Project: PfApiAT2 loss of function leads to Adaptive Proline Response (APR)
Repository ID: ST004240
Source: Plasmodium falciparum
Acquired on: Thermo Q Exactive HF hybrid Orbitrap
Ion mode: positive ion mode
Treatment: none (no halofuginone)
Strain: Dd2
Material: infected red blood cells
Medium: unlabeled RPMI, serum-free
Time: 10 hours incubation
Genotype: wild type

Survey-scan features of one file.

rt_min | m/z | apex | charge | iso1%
8.34 | 189.112 | 5.9e5 | - | -
8.34 | 231.071 | 5.1e5 | - | -
8.34 | 186.215 | 4.1e5 | - | -
8.34 | 83.060 | 4.5e5 | - | -
8.35 | 268.051 | 1.6e6 | 1 | 13
8.35 | 230.096 | 9.3e5 | - | -
8.35 | 189.114 | 3.2e5 | - | -
8.35 | 118.123 | 6.2e5 | - | -
8.35 | 252.077 | 3.0e5 | - | -
8.36 | 199.188 | 3.4e5 | - | -
8.37 | 190.107 | 9.8e5 | - | -
8.37 | 306.129 | 9.4e5 | - | -
8.37 | 103.987 | 5.0e5 | - | -
8.39 | 214.079 | 3.1e5 | - | -
8.40 | 293.207 | 8.1e5 | - | -
8.42 | 324.058 | 4.2e5 | - | -
8.42 | 244.186 | 3.6e5 | - | -
8.42 | 207.206 | 1.0e6 | - | -
8.43 | 245.180 | 9.3e5 | - | -
8.43 | 329.181 | 3.6e5 | - | -
8.43 | 104.417 | 2.9e5 | - | -
8.43 | 164.930 | 2.9e5 | - | -
8.43 | 187.218 | 2.9e5 | - | -
8.44 | 423.317 | 5.1e5 | - | -
8.44 | 302.134 | 1.4e6 | 1 | 19
8.46 | 123.081 | 8.4e5 | - | -
8.47 | 218.138 | 1.1e6 | - | -
8.47 | 136.048 | 4.9e5 | - | -
8.47 | 152.022 | 3.3e5 | - | -
8.47 | 170.032 | 2.7e6 | - | -
8.47 | 154.058 | 7.2e5 | - | -
8.47 | 318.165 | 5.0e5 | - | -
8.47 | 104.120 | 4.5e5 | - | -
8.49 | 343.197 | 1.3e6 | - | -
8.49 | 116.071 | 3.1e5 | - | -
8.49 | 214.079 | 3.1e5 | - | -
8.50 | 146.165 | 1.1e6 | - | -
8.51 | 253.121 | 1.6e6 | 1 | 11
8.51 | 144.982 | 1.6e6 | - | -
8.51 | 291.077 | 5.0e5 | - | -
8.51 | 186.213 | 4.5e5 | - | -
8.51 | 285.334 | 3.1e5 | - | -
8.52 | 118.086 | 9.7e5 | - | -
8.52 | 213.048 | 7.2e5 | - | -
8.52 | 275.103 | 2.9e5 | - | -
8.53 | 173.056 | 6.9e5 | 1 | 8
8.53 | 156.029 | 3.8e5 | - | -
8.53 | 146.980 | 7.1e5 | - | -
8.54 | 186.213 | 5.0e5 | - | -
8.54 | 214.079 | 3.4e5 | - | -
8.54 | 192.069 | 2.7e5 | - | -
8.54 | 170.092 | 4.2e5 | 1 | 9
8.54 | 144.982 | 1.6e6 | - | -
8.54 | 163.133 | 1.4e6 | 1 | 9
8.54 | 187.218 | 2.6e5 | - | -
8.55 | 118.086 | 1.1e6 | - | -
8.55 | 83.060 | 5.3e5 | - | -
8.55 | 165.113 | 4.4e5 | - | -
8.55 | 167.013 | 2.8e5 | - | -
8.55 | 156.029 | 2.7e5 | - | -
8.56 | 160.097 | 1.7e6 | 1 | 8
8.56 | 198.052 | 3.2e5 | - | -
8.57 | 216.063 | 6.0e5 | - | -
8.60 | 146.165 | 1.6e6 | - | -
8.60 | 118.086 | 1.3e6 | - | -
8.60 | 203.102 | 7.7e5 | 1 | 10
8.60 | 187.218 | 2.9e5 | - | -
8.60 | 186.213 | 4.7e5 | - | -
8.62 | 173.092 | 1.7e6 | 1 | 9
8.62 | 163.123 | 7.0e5 | - | -
8.62 | 139.988 | 5.8e5 | - | -
8.63 | 248.087 | 1.0e6 | 1 | 10
8.63 | 118.065 | 7.3e5 | - | -
8.64 | 128.019 | 6.6e5 | - | -
8.64 | 161.969 | 5.4e5 | - | -
8.64 | 145.954 | 4.4e5 | - | -
8.64 | 214.100 | 3.6e5 | - | -
8.65 | 110.009 | 1.4e6 | - | -
8.65 | 104.071 | 3.5e5 | - | -
8.66 | 143.959 | 9.5e5 | - | -
8.66 | 186.213 | 4.6e5 | - | -
8.66 | 140.996 | 5.6e5 | 1 | 9
8.66 | 83.060 | 4.7e5 | - | -
8.67 | 184.986 | 1.9e6 | - | -
8.67 | 144.982 | 1.6e6 | - | -
8.67 | 335.313 | 1.3e6 | - | -
8.67 | 186.981 | 6.7e5 | - | -
8.67 | 276.155 | 6.4e5 | 1 | 12
8.67 | 262.164 | 6.3e5 | 1 | 13
8.67 | 181.988 | 3.7e5 | 1 | 8
8.67 | 359.155 | 3.4e5 | - | -
8.67 | 255.101 | 3.0e5 | - | -
8.67 | 226.012 | 2.9e5 | - | -
8.69 | 262.128 | 2.3e6 | 1 | 13
8.70 | 82.537 | 1.2e6 | - | -
8.70 | 186.230 | 5.0e5 | - | -
8.70 | 440.138 | 4.6e5 | 2 | 46
8.70 | 186.214 | 3.7e5 | - | -
8.70 | 112.006 | 2.0e6 | - | -
8.71 | 214.081 | 3.1e5 | - | -
8.72 | 123.081 | 7.0e5 | 1 | 8
8.72 | 152.032 | 2.6e5 | - | -
8.72 | 124.087 | 2.6e6 | - | -
8.72 | 210.196 | 2.6e6 | 1 | 13
8.72 | 192.062 | 1.7e6 | 1 | 11
8.72 | 291.976 | 7.4e5 | 1 | 31
8.72 | 118.065 | 7.3e5 | - | -
8.72 | 100.024 | 6.8e5 | - | -
8.72 | 147.076 | 4.9e5 | - | -
8.72 | 170.046 | 4.8e5 | 1 | 12
8.72 | 141.051 | 3.0e5 | - | -
8.72 | 332.963 | 3.0e5 | - | -
8.72 | 309.974 | 2.8e5 | - | -
8.72 | 94.045 | 2.8e6 | - | -
8.72 | 146.030 | 2.1e6 | 1 | 13
8.72 | 203.007 | 1.1e6 | 1 | 13
8.72 | 268.960 | 1.0e6 | 1 | 31
8.72 | 123.041 | 9.2e5 | 1 | 7
8.72 | 179.990 | 7.1e5 | 1 | 15
8.72 | 218.983 | 6.8e5 | - | -
8.72 | 131.162 | 5.8e5 | - | -
8.72 | 355.979 | 4.8e5 | - | -
8.72 | 286.958 | 4.6e5 | - | -
8.72 | 186.228 | 4.5e5 | - | -
8.72 | 94.546 | 4.4e5 | - | -
8.72 | 301.150 | 4.0e5 | - | -
8.72 | 71.029 | 3.0e5 | - | -
8.72 | 316.986 | 3.0e5 | 1 | 29
8.72 | 239.016 | 2.8e5 | - | -
8.72 | 207.985 | 2.7e5 | - | -
8.72 | 86.992 | 2.7e5 | - | -
8.73 | 82.014 | 1.6e6 | - | -
8.73 | 83.536 | 2.9e5 | - | -
8.73 | 412.710 | 2.8e5 | - | -
8.73 | 400.938 | 2.7e5 | - | -
8.73 | 200.973 | 4.2e5 | - | -
8.73 | 202.144 | 3.4e5 | - | -
8.73 | 268.948 | 3.3e5 | - | -
8.73 | 161.980 | 3.1e5 | - | -
8.73 | 337.969 | 2.9e5 | - | -
8.73 | 84.011 | 2.7e5 | - | -
8.74 | 82.537 | 2.2e6 | - | -
8.74 | 153.039 | 4.5e5 | - | -
8.74 | 91.542 | 4.1e5 | - | -
8.74 | 152.032 | 2.9e5 | - | -
8.74 | 187.218 | 2.8e5 | - | -
8.74 | 270.957 | 2.7e5 | - | -
8.75 | 95.044 | 4.4e5 | - | -
8.75 | 83.037 | 3.5e5 | - | -
8.77 | 111.010 | 1.9e6 | - | -
8.77 | 82.537 | 1.5e6 | - | -
8.77 | 172.133 | 1.1e6 | 1 | 11
8.77 | 111.012 | 4.9e5 | - | -
8.77 | 129.066 | 2.7e5 | - | -
8.78 | 176.128 | 1.4e6 | 1 | 9
8.78 | 186.212 | 4.5e5 | - | -
8.79 | 112.006 | 1.7e6 | - | -
8.79 | 196.181 | 7.0e5 | 1 | 12
8.79 | 123.081 | 6.5e5 | - | -
8.79 | 126.128 | 3.0e5 | - | -
8.79 | 153.039 | 2.9e5 | - | -
8.81 | 145.049 | 3.1e5 | - | -
8.82 | 82.537 | 4.7e5 | - | -
8.82 | 118.086 | 1.4e6 | - | -
8.82 | 186.214 | 5.1e5 | - | -
8.82 | 247.634 | 2.9e5 | - | -
8.83 | 124.087 | 1.7e6 | - | -
8.83 | 256.639 | 1.3e6 | 2 | 25
8.83 | 261.087 | 6.3e5 | - | -
8.83 | 277.061 | 3.9e5 | - | -
8.83 | 231.097 | 3.1e5 | - | -
8.83 | 187.107 | 3.0e5 | - | -
8.83 | 384.187 | 2.9e5 | 1 | 31
8.83 | 298.154 | 2.7e5 | - | -
8.84 | 404.213 | 5.6e5 | 1 | 19
8.86 | 140.961 | 3.1e5 | - | -
8.87 | 187.218 | 2.9e5 | - | -
8.88 | 353.219 | 6.3e5 | 1 | 20
8.89 | 368.228 | 4.6e5 | 1 | 22
8.89 | 143.997 | 1.6e6 | - | -
8.89 | 252.095 | 5.7e5 | 1 | 13
8.89 | 186.213 | 5.4e5 | - | -
8.90 | 186.213 | 5.3e5 | - | -
8.90 | 148.133 | 3.3e5 | - | -
8.91 | 144.982 | 1.3e6 | - | -
8.91 | 110.009 | 1.1e6 | - | -
8.93 | 144.982 | 1.3e6 | - | -
8.93 | 244.129 | 6.7e5 | 1 | 14
8.94 | 440.250 | 1.3e6 | 1 | 23
8.94 | 152.947 | 6.3e5 | - | -
8.94 | 214.917 | 4.4e5 | - | -
8.94 | 168.016 | 3.4e5 | - | -
8.94 | 218.984 | 3.2e5 | - | -
8.94 | 273.954 | 2.8e5 | - | -
8.95 | 185.023 | 7.3e5 | - | -
8.95 | 255.944 | 4.2e5 | - | -
8.95 | 288.289 | 3.4e5 | - | -
8.95 | 193.973 | 3.4e5 | - | -
8.95 | 177.958 | 3.2e5 | - | -
8.95 | 111.039 | 3.1e5 | - | -
8.95 | 102.034 | 2.8e5 | - | -
8.95 | 118.065 | 7.1e5 | - | -
8.95 | 232.928 | 4.2e5 | - | -
8.98 | 141.958 | 1.2e6 | - | -
8.98 | 118.065 | 7.2e5 | - | -
8.98 | 195.968 | 3.4e5 | - | -
8.99 | 248.149 | 9.8e5 | 1 | 13
8.99 | 163.133 | 1.6e6 | - | -
8.99 | 142.026 | 9.2e5 | - | -
8.99 | 208.039 | 7.6e5 | - | -
8.99 | 83.060 | 5.1e5 | - | -
8.99 | 122.547 | 4.4e5 | - | -
8.99 | 189.131 | 3.8e5 | - | -
8.99 | 187.218 | 2.8e5 | - | -
9.00 | 123.081 | 3.8e5 | - | -
9.00 | 184.094 | 2.7e5 | - | -
9.01 | 213.123 | 1.0e6 | - | -
9.02 | 485.199 | 4.9e5 | 1 | 21
9.02 | 186.229 | 4.5e5 | - | -
9.04 | 140.068 | 1.0e6 | - | -
9.04 | 189.134 | 1.1e6 | - | -
9.04 | 138.055 | 8.3e5 | - | -
9.07 | 186.214 | 4.9e5 | - | -
9.07 | 118.082 | 3.6e5 | - | -
9.07 | 214.079 | 3.3e5 | - | -
9.09 | 104.107 | 2.2e6 | - | -
9.09 | 142.026 | 1.5e6 | - | -
9.10 | 124.087 | 1.3e6 | - | -
9.10 | 118.082 | 7.2e5 | - | -
9.11 | 143.997 | 1.7e6 | - | -
9.11 | 144.982 | 1.6e6 | - | -
9.11 | 118.066 | 7.2e5 | - | -
9.12 | 139.098 | 4.9e5 | - | -
9.12 | 257.147 | 3.2e5 | - | -
9.12 | 72.081 | 2.8e5 | - | -
9.13 | 309.137 | 7.1e5 | 1 | 17
9.13 | 129.139 | 4.9e5 | - | -
9.13 | 188.074 | 4.9e5 | - | -
9.14 | 186.213 | 4.6e5 | - | -
9.14 | 140.068 | 2.3e6 | - | -
9.14 | 177.134 | 1.8e6 | 1 | 9
9.14 | 142.026 | 1.8e6 | - | -
9.14 | 156.042 | 1.4e6 | 1 | 7
9.15 | 265.177 | 1.2e6 | 1 | 14
9.15 | 206.140 | 2.8e5 | - | -
9.16 | 255.145 | 4.5e5 | - | -
9.16 | 124.087 | 1.2e6 | - | -
9.17 | 325.132 | 2.7e5 | 1 | 19
9.19 | 104.107 | 1.6e6 | - | -
9.19 | 142.026 | 1.6e6 | - | -
9.19 | 164.008 | 3.3e5 | - | -
9.20 | 214.080 | 3.2e5 | - | -
9.20 | 186.213 | 4.6e5 | - | -
9.21 | 124.087 | 1.1e6 | - | -
9.22 | 144.982 | 1.5e6 | - | -
9.22 | 143.997 | 1.1e6 | - | -
9.22 | 118.065 | 7.7e5 | - | -
9.22 | 186.213 | 5.5e5 | - | -
9.22 | 72.081 | 2.7e5 | - | -
9.22 | 104.107 | 1.5e6 | - | -
9.22 | 186.230 | 5.4e5 | - | -
9.22 | 214.100 | 3.5e5 | - | -
9.23 | 141.958 | 1.8e6 | - | -
9.23 | 182.985 | 1.6e6 | 1 | 7
9.25 | 375.223 | 1.4e6 | 1 | 17
9.27 | 142.026 | 1.5e6 | - | -
9.28 | 163.133 | 1.5e6 | - | -
9.29 | 140.143 | 4.3e5 | - | -
9.29 | 335.063 | 3.7e5 | - | -
9.29 | 130.097 | 6.6e5 | - | -
9.29 | 127.123 | 3.0e5 | - | -
9.30 | 187.218 | 2.7e5 | - | -
9.30 | 158.092 | 9.4e5 | - | -
9.30 | 158.173 | 1.6e6 | 1 | 5
9.30 | 186.215 | 4.9e5 | - | -
9.31 | 70.065 | 3.0e5 | - | -
9.32 | 292.197 | 1.3e6 | - | -
9.32 | 130.097 | 1.1e6 | - | -
9.32 | 371.212 | 6.5e5 | - | -
9.32 | 107.070 | 3.3e5 | - | -
9.32 | 259.071 | 3.2e5 | - | -
9.32 | 179.090 | 3.9e5 | - | -
9.32 | 219.082 | 3.2e5 | - | -
9.33 | 158.092 | 1.6e6 | 1 | 8
9.33 | 131.129 | 8.4e5 | - | -
9.33 | 213.075 | 3.8e5 | - | -
9.33 | 114.103 | 3.2e5 | - | -
9.34 | 123.056 | 2.7e6 | - | -
9.34 | 70.065 | 4.0e5 | - | -
9.34 | 447.067 | 3.0e5 | - | -
9.35 | 324.059 | 4.4e5 | - | -
9.35 | 175.125 | 1.4e6 | - | -
9.35 | 177.122 | 8.7e5 | - | -
9.35 | 336.047 | 2.7e5 | - | -
9.36 | 118.065 | 8.0e5 | - | -
9.36 | 157.108 | 3.7e5 | - | -
9.37 | 175.112 | 1.2e6 | - | -
9.38 | 116.071 | 2.4e6 | - | -
9.39 | 332.561 | 1.9e6 | - | -
9.39 | 686.097 | 5.0e5 | 1 | 22
9.39 | 542.068 | 4.2e5 | - | -
9.39 | 125.986 | 2.7e6 | - | -
9.39 | 132.102 | 1.9e6 | 1 | 8
9.39 | 124.087 | 1.0e6 | - | -
9.39 | 318.213 | 5.4e5 | - | -
9.39 | 112.087 | 4.4e5 | - | -
9.39 | 147.076 | 5.9e5 | - | -
9.39 | 279.154 | 5.4e5 | 1 | 14
9.39 | 243.183 | 3.3e5 | - | -
9.39 | 72.081 | 3.2e5 | - | -
9.39 | 200.128 | 3.2e5 | - | -
9.39 | 187.218 | 2.7e5 | - | -
9.39 | 73.789 | 2.6e5 | - | -
9.40 | 333.063 | 5.0e5 | - | -
9.40 | 166.083 | 2.7e5 | - | -
9.41 | 110.071 | 2.1e6 | - | -
9.41 | 214.079 | 4.1e5 | - | -
9.41 | 666.120 | 3.6e5 | - | -
9.41 | 186.213 | 5.1e5 | - | -
9.41 | 260.160 | 3.1e5 | - | -
9.42 | 70.065 | 6.8e5 | - | -
9.42 | 186.231 | 4.5e5 | - | -
9.42 | 511.761 | 2.8e5 | - | -
9.43 | 89.107 | 4.8e5 | - | -
9.43 | 86.096 | 4.4e5 | - | -
9.43 | 274.187 | 3.5e5 | - | -
9.43 | 490.250 | 2.7e5 | 1 | 36
9.43 | 83.060 | 4.8e5 | - | -
9.43 | 235.165 | 2.7e5 | - | -
9.43 | 251.096 | 4.1e5 | 1 | 18
9.43 | 157.074 | 2.8e5 | - | -
9.44 | 110.071 | 2.5e6 | - | -
9.44 | 155.079 | 5.1e5 | - | -
9.44 | 70.065 | 1.1e6 | 1 | 4
9.45 | 157.080 | 1.5e6 | 1 | 8
9.45 | 134.100 | 4.2e5 | 1 | 16
9.46 | 86.096 | 1.5e6 | - | -
9.46 | 214.079 | 3.8e5 | - | -
9.48 | 103.123 | 1.3e6 | - | -
9.49 | 125.986 | 2.7e6 | - | -
9.50 | 186.230 | 4.8e5 | - | -
9.51 | 103.123 | 1.6e6 | 1 | 7
9.52 | 417.197 | 1.8e6 | 1 | 17
9.52 | 227.113 | 1.1e6 | 1 | 12
9.52 | 124.087 | 8.8e5 | - | -
9.52 | 84.960 | 8.4e5 | - | -
9.52 | 171.185 | 3.8e5 | - | -
9.52 | 233.160 | 3.1e5 | - | -
9.52 | 112.051 | 3.1e5 | - | -
9.52 | 125.986 | 2.2e6 | - | -
9.54 | 178.058 | 1.8e6 | 1 | 7
9.54 | 86.096 | 1.7e6 | - | -
9.54 | 439.179 | 2.9e5 | - | -
9.55 | 194.032 | 4.0e5 | - | -
9.55 | 145.133 | 3.9e5 | - | -
9.56 | 84.081 | 2.5e6 | - | -
9.56 | 255.145 | 9.0e5 | - | -
9.56 | 186.229 | 4.0e5 | - | -
9.56 | 163.144 | 2.7e5 | - | -
9.56 | 131.090 | 1.9e6 | 1 | 8
9.56 | 129.102 | 1.7e6 | - | -
9.57 | 169.094 | 2.6e6 | 1 | 6
9.57 | 73.084 | 2.5e6 | - | -
9.57 | 347.121 | 9.6e5 | - | -
9.57 | 231.065 | 4.5e5 | - | -
9.57 | 191.076 | 4.5e5 | - | -
9.57 | 332.150 | 3.5e5 | - | -
9.58 | 73.084 | 1.9e6 | - | -
9.58 | 226.116 | 3.9e5 | - | -
9.59 | 331.147 | 2.7e6 | - | -
9.59 | 246.181 | 2.0e6 | - | -
9.59 | 204.134 | 4.0e5 | - | -
9.59 | 84.081 | 2.0e6 | - | -
9.60 | 384.187 | 1.7e6 | - | -
9.60 | 186.213 | 5.3e5 | - | -
9.61 | 235.080 | 1.5e6 | 1 | 9
9.61 | 215.089 | 3.3e5 | - | -
9.62 | 251.054 | 4.4e5 | 1 | 10
9.62 | 385.191 | 2.9e5 | - | -
9.63 | 186.229 | 4.5e5 | - | -
9.63 | 73.084 | 8.5e5 | - | -
9.64 | 186.213 | 5.1e5 | - | -
9.64 | 319.072 | 4.0e5 | - | -
9.64 | 141.958 | 1.5e6 | - | -
9.67 | 203.139 | 3.6e5 | - | -
9.69 | 144.982 | 8.3e5 | - | -
9.69 | 104.107 | 6.6e5 | 1 | 9
9.69 | 141.066 | 3.9e5 | - | -
9.69 | 187.218 | 2.9e5 | - | -
9.70 | 298.150 | 5.6e5 | - | -
9.72 | 156.077 | 2.2e6 | - | -
9.72 | 163.133 | 1.7e6 | - | -
9.72 | 141.958 | 1.4e6 | - | -
9.72 | 144.982 | 9.5e5 | - | -
9.73 | 118.086 | 2.6e6 | - | -
9.73 | 144.102 | 2.1e6 | - | -
9.73 | 124.087 | 9.4e5 | - | -
9.73 | 272.106 | 4.0e5 | 1 | 15
9.76 | 234.144 | 4.3e5 | 1 | 8
9.76 | 156.077 | 1.7e6 | - | -
